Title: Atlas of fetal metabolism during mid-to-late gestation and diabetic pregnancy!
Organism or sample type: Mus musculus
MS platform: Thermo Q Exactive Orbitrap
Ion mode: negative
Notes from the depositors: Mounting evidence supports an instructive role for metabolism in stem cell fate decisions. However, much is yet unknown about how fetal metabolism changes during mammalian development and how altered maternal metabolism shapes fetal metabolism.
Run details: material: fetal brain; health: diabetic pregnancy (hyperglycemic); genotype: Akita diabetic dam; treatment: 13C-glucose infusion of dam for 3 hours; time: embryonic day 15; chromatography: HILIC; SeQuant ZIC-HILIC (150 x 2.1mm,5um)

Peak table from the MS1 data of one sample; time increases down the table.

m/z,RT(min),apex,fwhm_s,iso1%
160.023,8.76,3.4e4,44,-
464.094,8.76,3.1e4,16,-
184.953,8.76,2.6e4,38,-
308.153,8.76,2.4e4,16,-
255.055,8.76,2.4e4,16,-
492.116,8.76,2.3e4,13,-
177.966,8.76,2.2e4,13,-
139.966,8.81,2.4e5,22,-
444.030,8.81,2.2e5,19,-
103.029,8.81,2.1e5,16,-
140.017,8.81,2.1e5,19,-
140.055,8.81,1.7e5,16,-
149.026,8.81,1.6e5,19,-
407.105,8.81,1.5e5,16,-
302.063,8.81,1.3e5,22,24
303.093,8.81,1.0e5,19,-
140.018,8.81,9.7e4,22,-
347.038,8.81,9.1e4,22,-
308.083,8.81,7.6e4,25,-
201.050,8.81,6.5e4,19,-
104.033,8.81,6.2e4,16,-
182.973,8.81,3.2e4,41,-
464.003,8.81,3.1e4,13,-
350.048,8.81,2.6e4,16,-
91.038,8.81,2.6e4,53,-
318.976,8.81,2.3e4,13,-
117.054,8.81,2.0e4,19,-
170.081,8.81,1.4e4,19,-
219.061,8.86,2.6e5,19,-
221.059,8.86,2.3e5,22,-
217.988,8.86,1.9e5,22,-
661.043,8.86,1.3e5,13,-
246.072,8.86,1.2e5,19,-
190.034,8.86,1.0e5,28,-
274.140,8.86,5.8e4,22,-
161.007,8.86,5.2e4,38,-
448.111,8.86,4.7e4,22,-
295.965,8.86,4.4e4,16,-
240.017,8.86,4.3e4,28,-
210.032,8.86,3.5e4,22,-
152.034,8.86,2.0e4,53,-
379.006,8.91,2.2e5,12,-
400.988,8.91,1.5e5,16,-
297.954,8.91,1.3e5,19,-
322.043,8.91,1.1e5,19,-
182.955,8.91,9.6e4,62,-
520.024,8.91,8.4e4,12,-
400.040,8.91,8.1e4,25,-
182.897,8.91,7.9e4,66,-
194.995,8.91,5.4e4,16,-
260.124,8.91,4.7e4,12,-
88.986,8.91,4.2e4,53,-
199.054,8.91,3.1e4,13,-
229.010,8.96,2.5e5,19,-
203.066,8.96,2.4e5,19,-
364.063,8.96,1.5e5,15,-
103.002,8.96,1.4e5,28,-
163.023,8.96,1.3e5,34,-
476.982,8.96,9.3e4,12,-
342.055,8.96,9.0e4,19,-
336.068,8.96,8.9e4,16,-
498.965,8.96,8.4e4,12,-
319.035,8.96,8.3e4,15,-
231.017,8.96,7.7e4,25,-
230.014,8.96,7.0e4,19,-
96.993,8.96,6.7e4,44,-
232.021,8.96,6.4e4,25,-
281.935,8.96,6.3e4,16,-
210.006,8.96,5.3e4,12,-
198.016,8.96,4.5e4,12,-
399.069,8.96,3.3e4,12,-
357.946,9.01,2.3e5,19,-
288.995,9.01,2.2e5,19,-
259.969,9.01,2.1e5,19,-
96.978,9.01,1.9e5,12,-
397.077,9.01,1.9e5,22,-
307.006,9.01,1.8e5,22,-
71.012,9.01,1.7e5,12,-
122.905,9.01,1.6e5,22,-
96.959,9.01,1.6e5,22,-
326.987,9.01,1.4e5,15,-
96.965,9.01,1.3e5,22,-
291.011,9.01,1.2e5,12,-
433.940,9.01,9.8e4,19,-
252.038,9.01,9.6e4,25,-
194.952,9.01,9.5e4,16,-
277.080,9.01,9.4e4,12,-
280.012,9.01,9.4e4,28,-
234.912,9.01,8.9e4,25,-
134.010,9.01,8.8e4,25,-
176.942,9.01,7.0e4,15,-
440.032,9.01,6.5e4,19,-
139.005,9.01,5.9e4,28,-
396.080,9.01,5.7e4,15,-
431.035,9.01,5.3e4,22,-
596.941,9.01,5.0e4,12,-
270.985,9.01,4.4e4,15,-
379.928,9.01,4.1e4,25,-
182.929,9.01,3.3e4,56,-
404.051,9.07,2.5e5,25,19
264.038,9.07,2.4e5,22,-
179.048,9.07,2.4e5,16,-
179.119,9.07,2.1e5,16,-
134.032,9.07,1.8e5,25,-
314.878,9.07,1.8e5,25,-
105.018,9.07,1.5e5,25,-
98.972,9.07,1.5e5,22,-
398.953,9.07,1.4e5,16,-
135.035,9.07,1.2e5,25,-
134.056,9.07,1.2e5,22,-
135.943,9.07,1.2e5,44,-
455.923,9.07,1.2e5,19,-
609.062,9.07,1.1e5,16,-
135.060,9.07,9.7e4,19,-
300.977,9.07,8.5e4,16,-
261.037,9.07,8.3e4,15,-
320.979,9.07,8.3e4,19,-
336.869,9.07,7.8e4,16,-
268.982,9.07,7.6e4,19,-
178.939,9.07,7.5e4,16,-
523.996,9.07,7.2e4,19,-
175.945,9.07,7.1e4,22,-
256.909,9.07,6.6e4,19,-
379.067,9.07,5.7e4,22,-
382.993,9.07,5.5e4,19,-
335.100,9.07,5.5e4,19,-
179.089,9.07,5.4e4,19,-
318.859,9.07,5.1e4,12,-
311.167,9.07,4.8e4,28,-
394.844,9.07,4.5e4,16,-
159.028,9.07,4.4e4,12,-
256.916,9.07,4.3e4,16,-
325.183,9.07,4.2e4,34,-
553.898,9.07,3.1e4,16,-
194.915,9.12,2.0e5,19,-
272.923,9.12,1.9e5,19,-
396.990,9.12,1.8e5,22,-
96.957,9.12,1.7e5,19,-
352.888,9.12,1.7e5,19,-
362.995,9.12,1.7e5,22,-
158.924,9.12,1.7e5,19,-
390.899,9.12,1.7e5,16,-
238.976,9.12,1.6e5,19,-
194.936,9.12,1.6e5,19,-
454.974,9.12,1.5e5,19,28
96.979,9.12,1.5e5,13,-
252.923,9.12,1.5e5,28,-
194.976,9.12,1.4e5,16,-
308.056,9.12,1.4e5,31,-
255.911,9.12,1.4e5,19,-
96.943,9.12,1.3e5,28,-
194.872,9.12,1.2e5,19,-
318.987,9.12,1.2e5,19,-
194.937,9.12,1.1e5,16,-
276.980,9.12,1.1e5,19,-
276.031,9.12,1.1e5,12,-
125.023,9.12,1.1e5,19,-
275.028,9.12,1.0e5,16,-
479.076,9.12,1.0e5,19,-
543.027,9.12,1.0e5,19,-
225.060,9.12,9.4e4,19,-
196.893,9.12,9.3e4,28,-
294.926,9.12,9.0e4,19,-
283.028,9.12,8.0e4,28,-
239.076,9.12,7.9e4,19,-
276.969,9.12,7.3e4,16,-
206.065,9.12,7.2e4,22,-
141.017,9.12,7.1e4,19,-
239.979,9.12,6.5e4,19,-
418.971,9.12,6.2e4,22,-
434.862,9.12,6.0e4,22,-
176.908,9.12,5.8e4,16,-
219.035,9.12,5.4e4,25,-
235.012,9.12,4.8e4,31,-
115.015,9.12,4.5e4,19,-
73.019,9.12,4.3e4,16,-
177.002,9.12,3.8e4,22,-
228.047,9.12,3.6e4,19,-
361.998,9.12,3.3e4,22,-
133.017,9.17,2.2e5,19,-
230.990,9.17,2.2e5,25,-
316.952,9.17,2.2e5,22,34
201.036,9.17,1.8e5,25,-
137.023,9.17,1.7e5,22,-
412.880,9.17,1.5e5,25,-
295.052,9.17,1.4e5,19,-
274.024,9.17,1.4e5,16,-
134.978,9.17,1.3e5,19,-
406.073,9.17,1.2e5,16,-
134.020,9.17,1.1e5,22,-
416.964,9.17,9.3e4,22,-
408.080,9.17,9.2e4,13,-
231.993,9.17,9.2e4,25,-
439.083,9.17,8.7e4,19,-
133.034,9.17,8.7e4,16,-
192.050,9.17,8.7e4,16,-
309.101,9.17,8.3e4,19,-
72.016,9.17,8.3e4,22,-
232.996,9.17,8.2e4,22,-
336.886,9.17,6.6e4,25,-
308.991,9.17,6.4e4,12,-
198.916,9.17,6.0e4,28,-
412.093,9.17,5.7e4,13,-
72.991,9.17,5.6e4,22,-
315.956,9.17,5.5e4,19,-
336.998,9.17,5.3e4,19,-
310.997,9.17,5.1e4,16,-
457.984,9.17,5.1e4,13,-
406.032,9.17,5.1e4,19,-
240.982,9.17,4.8e4,13,-
219.047,9.17,4.2e4,25,-
177.039,9.17,4.0e4,47,-
137.939,9.17,4.0e4,37,-
519.049,9.17,3.7e4,12,-
332.889,9.17,3.5e4,16,-
134.038,9.17,3.4e4,19,-
394.065,9.22,2.5e5,31,-
319.042,9.22,2.4e5,22,23
391.021,9.22,2.4e5,16,-
308.097,9.22,1.5e5,13,-
392.025,9.22,1.4e5,16,-
269.976,9.22,1.3e5,16,-
310.104,9.22,1.2e5,13,-
417.018,9.22,9.5e4,16,-
311.107,9.22,9.1e4,16,-
296.055,9.22,8.7e4,16,-
179.116,9.22,7.9e4,28,-
407.077,9.22,7.8e4,13,-
393.028,9.22,7.2e4,13,-
480.980,9.22,7.1e4,16,-
306.021,9.22,6.9e4,13,-
314.117,9.22,6.9e4,16,-
236.987,9.22,6.7e4,25,-
246.967,9.22,6.6e4,13,-
484.985,9.22,6.4e4,10,-
432.854,9.22,3.8e4,12,-
280.035,9.22,3.7e4,31,-
349.020,9.28,2.3e5,19,-
135.012,9.28,1.3e5,28,-
350.023,9.28,1.2e5,22,-
135.044,9.28,8.8e4,28,-
351.027,9.28,8.2e4,19,-
338.987,9.28,7.8e4,38,-
134.986,9.28,7.1e4,56,-
304.014,9.28,6.9e4,13,-
348.024,9.28,6.3e4,19,-
305.018,9.28,4.8e4,16,-
498.056,9.28,3.9e4,13,-
352.030,9.28,3.7e4,13,-
380.021,9.33,2.3e5,16,-
242.033,9.33,2.1e5,22,-
535.034,9.33,1.3e5,19,-
390.953,9.33,8.8e4,22,-
497.052,9.33,5.8e4,13,-
322.052,9.33,4.0e4,16,-
152.533,9.33,3.6e4,41,-
365.988,9.38,1.8e5,16,-
289.114,9.38,1.4e5,19,-
422.024,9.38,1.3e5,13,-
346.946,9.38,8.0e4,32,-
328.936,9.38,6.8e4,19,-
368.998,9.38,6.7e4,16,-
182.011,9.38,6.1e4,31,-
290.117,9.38,5.5e4,19,-
361.006,9.38,5.3e4,13,-
326.972,9.38,4.5e4,13,-
228.995,9.38,4.5e4,13,-
304.981,9.38,4.2e4,19,-
663.022,9.38,3.8e4,25,-
291.121,9.38,3.8e4,13,-
120.512,9.38,3.6e4,13,-
589.033,9.38,3.5e4,13,-
364.956,9.38,3.3e4,19,-
94.990,9.38,2.6e4,41,-
282.019,9.43,2.5e5,19,49
152.985,9.43,2.2e5,25,-
283.524,9.43,1.3e5,19,47
307.150,9.43,1.2e5,22,34
283.022,9.43,1.0e5,19,-
285.029,9.43,1.0e5,19,-
207.045,9.43,6.0e4,38,-
284.527,9.43,5.2e4,16,-
587.027,9.43,5.1e4,13,-
195.959,9.43,4.7e4,19,-
313.170,9.43,4.6e4,22,-
310.987,9.43,3.7e4,34,-
314.077,9.43,3.0e4,16,-
139.013,9.43,2.9e4,16,-
293.968,9.48,2.1e5,22,-
425.078,9.48,1.0e5,19,-
135.045,9.48,1.0e5,22,-
79.955,9.48,7.5e4,22,-
371.944,9.48,6.0e4,19,-
196.990,9.48,4.7e4,19,-
178.902,9.48,4.7e4,69,-
106.979,9.48,2.9e4,13,-
121.039,9.48,2.8e4,171,-
119.033,9.48,1.8e4,122,-
603.963,9.54,2.5e5,22,17
449.031,9.54,1.1e5,16,-
536.066,9.54,7.3e4,16,-
723.909,9.54,4.6e4,25,-
546.500,9.54,4.1e4,13,57
665.212,9.54,4.0e4,25,-
312.463,9.54,2.5e4,32,-
645.920,9.54,2.4e4,22,-
89.041,9.54,1.9e4,563,-
252.489,9.59,2.6e5,22,15
90.970,9.59,2.1e5,38,-
362.049,9.59,2.0e5,19,16
511.002,9.59,1.7e5,19,19
625.932,9.59,1.6e5,25,33
134.045,9.59,1.6e5,32,-
545.965,9.59,1.4e5,19,25
543.932,9.59,1.3e5,25,16
530.962,9.59,1.3e5,19,36
276.979,9.59,1.2e5,22,25
284.977,9.59,1.1e5,19,29
570.961,9.59,1.1e5,22,33
182.938,9.59,9.5e4,45,-
565.958,9.59,9.5e4,19,37
182.954,9.59,9.3e4,89,-
500.970,9.59,8.1e4,22,-
372.034,9.59,6.5e4,13,-
135.023,9.59,6.2e4,19,-
576.946,9.59,6.0e4,19,49
781.454,9.59,5.8e4,13,-
524.959,9.59,5.4e4,19,-
264.979,9.59,5.1e4,22,-
392.902,9.59,4.8e4,22,-
583.962,9.59,4.5e4,22,-
373.037,9.59,4.2e4,13,-
429.030,9.59,3.7e4,22,-
323.027,9.59,3.6e4,16,-
770.467,9.59,3.5e4,13,-
126.497,9.59,3.5e4,19,-
206.983,9.59,3.4e4,19,-
265.983,9.59,3.3e4,16,-
408.010,9.59,3.3e4,13,-
184.934,9.59,3.0e4,38,-
265.481,9.59,3.0e4,16,-
271.463,9.59,2.9e4,16,-
369.955,9.59,2.9e4,13,-
641.909,9.59,2.8e4,22,-
272.479,9.59,2.6e4,19,-
561.943,9.59,2.6e4,19,-
264.974,9.59,2.5e4,19,-
135.035,9.59,2.4e4,19,-
175.034,9.64,1.7e5,19,-
467.042,9.64,1.4e5,16,31
456.020,9.64,1.3e5,16,35
176.038,9.64,9.2e4,19,-
766.015,9.64,8.9e4,16,46
549.935,9.64,8.2e4,32,30
505.955,9.64,6.5e4,16,-
177.041,9.64,6.3e4,19,-
135.024,9.64,6.0e4,16,-
528.456,9.64,6.0e4,16,47
318.999,9.64,4.8e4,16,-
470.051,9.64,4.7e4,16,-
532.972,9.64,4.6e4,19,-
748.052,9.64,4.6e4,22,-
505.852,9.64,4.6e4,16,-
134.988,9.64,4.2e4,31,-
480.969,9.64,3.7e4,16,-
271.999,9.64,3.7e4,19,-
407.007,9.64,3.5e4,25,-
346.054,9.64,3.4e4,22,-
178.045,9.64,2.4e4,13,-
559.905,9.64,2.2e4,25,-
509.944,9.64,2.1e4,13,-
113.023,9.64,2.0e4,276,-
185.153,9.64,1.7e4,145,-
139.005,9.64,1.5e4,62,-
264.038,9.70,2.2e5,19,-
282.028,9.70,2.1e5,19,-
254.990,9.70,2.0e5,19,-
317.098,9.70,8.4e4,15,-
519.049,9.70,8.0e4,12,-
360.008,9.70,7.1e4,19,-
363.018,9.70,6.2e4,15,-
339.035,9.70,5.2e4,38,-
135.070,9.70,5.0e4,28,-
787.989,9.70,4.4e4,12,-
647.912,9.70,4.3e4,32,-
416.964,9.70,4.1e4,15,-
770.026,9.70,3.7e4,19,-
769.024,9.70,3.5e4,12,-
200.003,9.70,2.9e4,19,-
308.977,9.70,2.9e4,19,-
336.998,9.70,2.6e4,15,-
772.035,9.70,2.5e4,12,-
415.074,9.70,2.4e4,12,-
538.947,9.70,2.3e4,16,-
587.936,9.70,1.9e4,19,-
159.065,9.70,1.8e4,522,-
241.216,9.70,1.8e4,516,-
742.065,9.75,7.8e4,19,26
183.029,9.75,6.7e4,44,-
393.006,9.75,5.9e4,19,34
